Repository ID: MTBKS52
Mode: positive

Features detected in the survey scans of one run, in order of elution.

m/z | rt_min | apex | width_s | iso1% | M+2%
706.712 | 17.75 | 2.6e1 | 4 | - | -
445.300 | 17.75 | 2.5e1 | 6 | - | -
732.718 | 17.75 | 2.0e1 | 4 | - | -
635.624 | 17.76 | 5.2e1 | 17 | - | -
633.593 | 17.76 | 5.0e1 | 3 | - | -
565.542 | 17.76 | 3.7e1 | 8 | - | -
217.105 | 17.76 | 3.1e1 | 5 | - | -
545.468 | 17.76 | 3.0e1 | 9 | - | -
728.680 | 17.76 | 2.7e1 | 7 | - | -
489.321 | 17.76 | 2.1e1 | 5 | - | -
341.267 | 17.76 | 1.7e1 | 4 | - | -
491.426 | 17.76 | 1.7e1 | 6 | - | -
661.621 | 17.77 | 4.5e1 | 4 | - | -
534.487 | 17.77 | 4.5e1 | 10 | - | -
546.487 | 17.77 | 3.8e1 | 4 | - | -
649.622 | 17.77 | 3.4e1 | 4 | - | -
557.470 | 17.77 | 3.1e1 | 4 | - | -
616.573 | 17.78 | 4.7e1 | 4 | - | -
535.491 | 17.78 | 4.4e1 | 4 | - | -
674.653 | 17.78 | 4.3e1 | 3 | - | -
670.611 | 17.78 | 3.5e1 | 4 | - | -
563.529 | 17.78 | 3.3e1 | 3 | - | -
644.604 | 17.78 | 4.7e1 | 4 | - | -
611.618 | 17.79 | 3.6e1 | 4 | - | -
704.698 | 17.79 | 3.3e1 | 6 | - | -
637.635 | 17.80 | 4.7e1 | 11 | - | -
389.811 | 17.82 | 3.9e1 | 3 | - | -
341.899 | 17.83 | 4.0e1 | 4 | - | -
420.784 | 17.83 | 4.7e1 | 7 | - | -
256.902 | 17.86 | 4.0e1 | 4 | - | -
325.816 | 17.87 | 1.9e1 | 3 | - | -
130.006 | 17.88 | 1.8e1 | 7 | - | -
167.980 | 17.88 | 1.7e1 | 4 | - | -
402.803 | 17.88 | 1.1e1 | 4 | - | -
253.908 | 17.88 | 5.0e1 | 4 | - | -
425.753 | 17.88 | 3.8e1 | 5 | - | -
446.715 | 17.88 | 2.5e1 | 3 | - | -
249.905 | 17.88 | 1.9e1 | 3 | - | -
272.883 | 17.89 | 3.0e1 | 5 | - | -
397.787 | 17.89 | 1.4e1 | 2 | - | -
174.954 | 17.90 | 4.1e1 | 5 | - | -
124.959 | 17.90 | 1.5e1 | 4 | - | -
596.620 | 17.90 | 1.3e1 | 3 | - | -
675.575 | 17.90 | 9.1e0 | 4 | - | -
391.789 | 17.91 | 2.5e1 | 6 | - | -
412.761 | 17.91 | 1.5e1 | 6 | - | -
137.959 | 17.91 | 1.4e1 | 6 | - | -
271.887 | 17.92 | 2.4e1 | 4 | - | -
277.857 | 17.92 | 2.0e1 | 4 | - | -
398.761 | 17.93 | 1.9e1 | 7 | - | -
149.952 | 17.94 | 4.8e1 | 5 | - | -
125.967 | 17.94 | 1.9e1 | 6 | - | -
279.852 | 17.94 | 8.1e0 | 4 | - | -
299.901 | 17.94 | 3.9e1 | 12 | - | -
110.521 | 17.94 | 3.5e1 | 4 | - | -
126.954 | 17.94 | 2.7e1 | 4 | - | -
127.964 | 17.94 | 2.1e1 | 5 | - | -
100.011 | 17.94 | 1.1e1 | 3 | - | -
463.714 | 17.94 | 6.1e0 | 6 | - | -
304.889 | 17.95 | 4.8e1 | 12 | - | -
494.804 | 17.95 | 4.5e1 | 5 | - | -
256.886 | 17.95 | 3.3e1 | 5 | - | -
276.893 | 17.95 | 2.3e1 | 3 | - | -
163.987 | 17.95 | 1.9e1 | 7 | - | -
148.471 | 17.95 | 1.2e1 | 5 | - | -
103.959 | 17.95 | 1.1e1 | 6 | - | -
225.887 | 17.95 | 9.1e0 | 3 | - | -
110.975 | 17.95 | 6.6e0 | 5 | - | -
156.969 | 17.96 | 4.7e1 | 9 | - | -
262.863 | 17.96 | 4.0e1 | 6 | - | -
144.984 | 17.96 | 2.8e1 | 10 | - | -
420.794 | 17.96 | 2.5e1 | 5 | - | -
180.991 | 17.96 | 2.4e1 | 10 | - | -
109.019 | 17.96 | 1.7e1 | 8 | - | -
206.427 | 17.96 | 1.3e1 | 4 | - | -
512.814 | 17.97 | 3.4e1 | 5 | - | -
451.788 | 17.97 | 2.0e1 | 6 | - | -
124.955 | 17.97 | 1.4e1 | 3 | - | -
115.969 | 17.98 | 3.9e1 | 5 | - | -
140.958 | 17.98 | 3.0e1 | 5 | - | -
125.468 | 17.98 | 1.4e1 | 6 | - | -
112.521 | 17.98 | 1.1e1 | 7 | - | -
146.973 | 17.99 | 2.1e1 | 9 | - | -
136.460 | 17.99 | 1.6e1 | 6 | - | -
640.646 | 17.99 | 9.1e0 | 4 | - | -
480.718 | 17.99 | 3.9e1 | 6 | - | -
143.957 | 17.99 | 3.8e1 | 4 | - | -
117.934 | 17.99 | 2.3e1 | 12 | - | -
330.798 | 17.99 | 1.4e1 | 5 | - | -
148.468 | 17.99 | 1.2e1 | 8 | - | -
126.960 | 18.00 | 2.6e1 | 6 | - | -
199.983 | 18.00 | 1.9e1 | 6 | - | -
102.092 | 18.01 | 1.6e1 | 7 | - | -
208.418 | 18.01 | 1.2e1 | 7 | - | -
260.872 | 18.02 | 4.3e1 | 9 | - | -
102.017 | 18.02 | 9.1e0 | 3 | - | -
110.518 | 18.03 | 3.5e1 | 15 | - | -
285.894 | 18.04 | 2.1e1 | 5 | - | -
361.795 | 18.04 | 2.1e1 | 5 | - | -
273.877 | 18.04 | 9.1e0 | 4 | - | -
